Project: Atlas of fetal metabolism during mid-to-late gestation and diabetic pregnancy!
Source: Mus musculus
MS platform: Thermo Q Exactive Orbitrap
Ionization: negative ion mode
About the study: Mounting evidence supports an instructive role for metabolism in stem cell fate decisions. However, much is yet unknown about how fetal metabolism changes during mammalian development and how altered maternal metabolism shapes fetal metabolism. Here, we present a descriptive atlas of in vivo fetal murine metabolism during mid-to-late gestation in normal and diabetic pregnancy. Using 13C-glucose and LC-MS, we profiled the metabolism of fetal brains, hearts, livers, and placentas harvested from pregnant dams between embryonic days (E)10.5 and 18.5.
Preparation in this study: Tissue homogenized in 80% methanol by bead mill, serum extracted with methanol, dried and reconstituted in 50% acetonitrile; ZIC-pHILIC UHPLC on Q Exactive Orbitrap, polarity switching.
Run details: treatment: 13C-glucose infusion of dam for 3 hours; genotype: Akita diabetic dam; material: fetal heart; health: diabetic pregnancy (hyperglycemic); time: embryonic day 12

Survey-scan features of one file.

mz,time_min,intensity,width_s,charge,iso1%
161.9924,10.90,8.7e3,35,-,-
201.9851,10.90,7.7e3,38,-,-
157.0129,10.96,4.7e4,21,-,-
139.9975,10.96,3.6e4,21,-,-
192.9184,10.96,3.2e4,97,-,-
381.2021,10.96,2.1e4,465,-,-
258.8909,10.96,2.0e4,91,-,-
230.9903,10.96,1.7e4,14,-,-
240.8891,10.96,1.3e4,91,-,-
280.8725,10.96,1.3e4,87,-,-
272.9212,10.96,1.3e4,87,-,-
145.9822,10.96,8.0e3,104,-,-
346.8441,10.96,7.8e3,73,-,-
139.0135,11.02,2.1e5,18,-,-
183.0032,11.02,2.1e5,18,-,-
224.9148,11.02,6.5e4,94,-,-
308.0567,11.02,6.1e4,356,-,-
264.9076,11.02,2.8e4,94,-,-
184.9892,11.02,2.4e4,59,-,-
307.9944,11.02,2.3e4,94,-,-
305.9934,11.02,1.8e4,97,-,-
195.0501,11.02,1.7e4,52,-,-
95.0236,11.02,1.5e4,28,-,-
249.1447,11.02,1.5e4,14,-,-
260.8915,11.02,1.4e4,80,-,-
128.0703,11.02,1.4e4,107,-,-
166.0766,11.02,1.4e4,235,-,-
174.9166,11.02,1.3e4,94,-,-
282.9057,11.02,1.0e4,39,-,-
411.9569,11.02,8.3e3,77,-,-
216.9335,11.02,7.8e3,21,-,-
386.1809,11.02,7.5e3,45,-,-
250.0360,11.08,1.1e5,441,1,18
158.9427,11.08,8.1e4,101,-,-
136.9607,11.08,4.0e4,111,-,-
189.1234,11.08,2.0e4,21,-,-
213.0033,11.08,1.6e4,14,-,-
310.8769,11.08,1.2e4,87,-,-
312.9135,11.08,1.0e4,80,-,-
196.9276,11.08,9.7e3,91,-,-
220.8987,11.08,9.0e3,52,-,-
260.1286,11.08,8.5e3,407,-,-
350.0194,11.08,8.4e3,76,-,-
304.0601,11.14,1.3e5,17,-,-
304.0778,11.14,4.4e4,18,-,-
215.0463,11.14,2.7e4,441,-,-
244.9050,11.14,2.5e4,94,-,-
326.0418,11.14,2.0e4,17,-,-
328.8784,11.14,1.8e4,91,-,-
205.0340,11.14,1.4e4,45,-,-
167.9429,11.14,1.4e4,94,-,-
251.1645,11.14,8.3e3,114,-,-
330.8795,11.14,8.3e3,42,-,-
280.8815,11.14,7.9e3,56,-,-
131.0812,11.19,2.0e5,24,-,-
206.0457,11.19,1.4e5,438,-,-
170.9956,11.19,1.0e5,87,-,-
172.9567,11.19,9.1e4,76,-,-
228.9309,11.19,8.9e4,97,-,-
118.9501,11.19,6.6e4,107,-,-
312.0104,11.19,4.9e4,97,1,20
198.0144,11.19,2.2e4,17,-,-
216.9273,11.19,2.1e4,127,-,-
161.0920,11.19,1.8e4,17,-,-
178.0246,11.19,1.4e4,17,-,-
215.0640,11.19,1.4e4,21,-,-
355.0969,11.19,1.4e4,107,-,-
166.0601,11.19,1.3e4,91,-,-
231.9142,11.19,1.2e4,87,-,-
154.9459,11.19,1.2e4,73,-,-
253.0799,11.19,1.2e4,107,-,-
189.0720,11.19,1.1e4,17,-,-
356.0000,11.19,8.6e3,84,-,-
343.0104,11.19,8.5e3,14,-,-
99.9702,11.19,8.3e3,24,-,-
174.9532,11.19,7.5e3,52,-,-
422.0863,11.26,3.8e4,18,-,-
182.9959,11.26,3.0e4,56,-,-
184.9876,11.26,2.9e4,134,-,-
294.9029,11.26,2.7e4,97,-,-
377.1411,11.26,1.6e4,407,-,-
347.9868,11.26,1.6e4,84,-,-
126.0294,11.26,1.4e4,49,-,-
205.0497,11.26,1.4e4,21,-,-
271.0218,11.26,1.2e4,17,-,-
188.0918,11.26,1.1e4,441,-,-
161.0078,11.31,1.5e5,18,-,-
162.9591,11.31,2.8e4,97,-,-
386.0324,11.31,2.1e4,21,-,-
182.9461,11.31,2.0e4,38,-,-
184.9368,11.31,1.7e4,83,-,-
223.0236,11.37,5.2e4,21,-,-
286.0125,11.37,4.0e4,104,-,-
197.0081,11.37,2.5e4,21,-,-
241.8693,11.37,1.8e4,28,-,-
173.9564,11.37,1.0e4,73,-,-
235.1807,11.37,9.9e3,427,-,-
285.2701,11.37,8.6e3,59,-,-
239.8705,11.43,1.6e5,24,-,-
242.8720,11.43,1.5e5,24,-,-
236.8695,11.43,1.4e5,28,-,-
162.8921,11.43,1.3e5,24,-,-
160.8913,11.43,8.4e4,24,-,-
159.8925,11.43,8.3e4,24,-,-
163.9976,11.43,7.7e4,24,-,-
156.8935,11.43,6.7e4,28,-,-
164.8941,11.43,4.8e4,28,-,-
161.8926,11.43,4.4e4,24,-,-
158.8917,11.43,4.2e4,24,-,-
262.8521,11.43,1.9e4,24,-,-
259.8524,11.43,1.5e4,21,-,-
260.8512,11.43,1.5e4,21,-,-
280.9045,11.43,1.3e4,87,-,-
334.8954,11.43,1.3e4,87,-,-
235.8708,11.43,1.2e4,21,-,-
256.8532,11.43,1.1e4,21,-,-
184.8743,11.43,9.5e3,14,-,-
166.0472,11.43,8.9e3,73,-,-
367.2340,11.49,1.7e4,24,-,-
429.2340,11.49,1.7e4,24,-,-
318.8474,11.49,1.5e4,24,-,-
127.0135,11.49,1.5e4,304,-,-
306.8966,11.49,1.4e4,94,-,-
316.8466,11.49,1.3e4,24,-,-
315.8476,11.49,1.1e4,21,-,-
190.9177,11.49,9.9e3,90,-,-
114.9349,11.49,8.8e3,14,-,-
242.8668,11.49,7.4e3,14,-,-
112.0138,11.54,2.7e4,21,-,-
184.9512,11.54,2.2e4,83,-,-
184.8933,11.54,1.5e4,21,-,-
130.9298,11.54,7.6e3,80,-,-
156.0037,11.60,1.4e5,21,-,-
601.0082,11.60,9.7e4,17,1,30
585.0455,11.60,8.7e4,17,1,18
582.0352,11.60,8.1e4,17,1,43
622.9903,11.60,4.3e4,17,1,30
417.2344,11.60,4.2e4,31,-,-
218.0296,11.60,2.7e4,14,-,-
289.0092,11.60,2.7e4,17,-,-
607.0282,11.60,2.0e4,21,-,-
402.9939,11.60,1.6e4,17,-,-
187.1191,11.60,1.2e4,17,-,-
355.2341,11.60,1.2e4,24,-,-
698.9845,11.60,1.1e4,14,-,-
173.0078,11.66,6.7e4,28,-,-
235.0239,11.66,4.4e4,21,-,-
604.0181,11.66,1.8e4,14,-,-
222.9987,11.66,1.3e4,17,-,-
246.9291,11.72,3.5e4,97,-,-
241.0094,11.72,2.6e4,42,-,-
159.1126,11.72,2.3e4,27,-,-
237.0395,11.72,1.2e4,17,-,-
106.0396,11.72,9.8e3,24,-,-
394.8492,11.72,8.2e3,69,-,-
145.0128,11.72,7.7e3,73,-,-
116.9125,11.77,2.1e4,45,-,-
233.0295,11.77,1.7e4,21,-,-
371.9645,11.77,9.6e3,80,-,-
166.0133,11.83,4.6e4,28,-,-
116.9221,11.83,1.3e4,24,-,-
273.8825,11.83,1.1e4,38,-,-
290.8931,11.83,8.8e3,17,-,-
83.9927,11.83,7.5e3,73,-,-
196.9022,11.89,2.8e4,35,-,-
139.9738,11.89,2.6e4,24,-,-
116.9407,11.89,2.5e4,21,-,-
377.9819,11.89,2.4e4,91,-,-
312.9012,11.89,1.4e4,87,-,-
290.0164,11.89,1.3e4,91,-,-
116.9310,11.89,1.3e4,24,-,-
256.8897,11.89,1.2e4,87,-,-
172.8845,11.89,1.1e4,31,-,-
330.0385,11.89,1.0e4,87,-,-
236.8865,11.89,1.0e4,44,-,-
242.9132,11.89,9.4e3,80,-,-
281.1598,11.89,9.2e3,70,-,-
132.9829,11.89,8.6e3,80,-,-
352.8939,11.89,8.4e3,28,-,-
140.9815,11.94,1.2e5,21,-,-
195.9047,11.94,1.2e5,48,1,9
114.9327,11.94,1.1e5,51,-,-
118.9255,11.94,6.3e4,58,-,-
272.8826,11.94,5.0e4,41,-,-
192.9104,11.94,3.9e4,58,-,-
156.9197,11.94,3.1e4,48,-,-
134.8933,11.94,2.2e4,51,-,-
262.9075,11.94,1.9e4,91,-,-
244.8741,11.94,1.7e4,38,-,-
485.1974,11.94,1.6e4,21,-,-
390.9510,11.94,1.6e4,14,-,-
204.0040,11.94,1.3e4,17,-,-
288.8860,11.94,1.3e4,84,-,-
240.0215,11.94,1.1e4,84,-,-
206.9364,11.94,1.1e4,87,-,-
266.9285,11.94,8.4e3,66,-,-
97.0280,11.94,8.0e3,195,-,-
178.9020,12.00,4.4e4,78,-,-
328.0156,12.00,2.1e4,65,-,-
116.9229,12.00,1.6e4,45,-,-
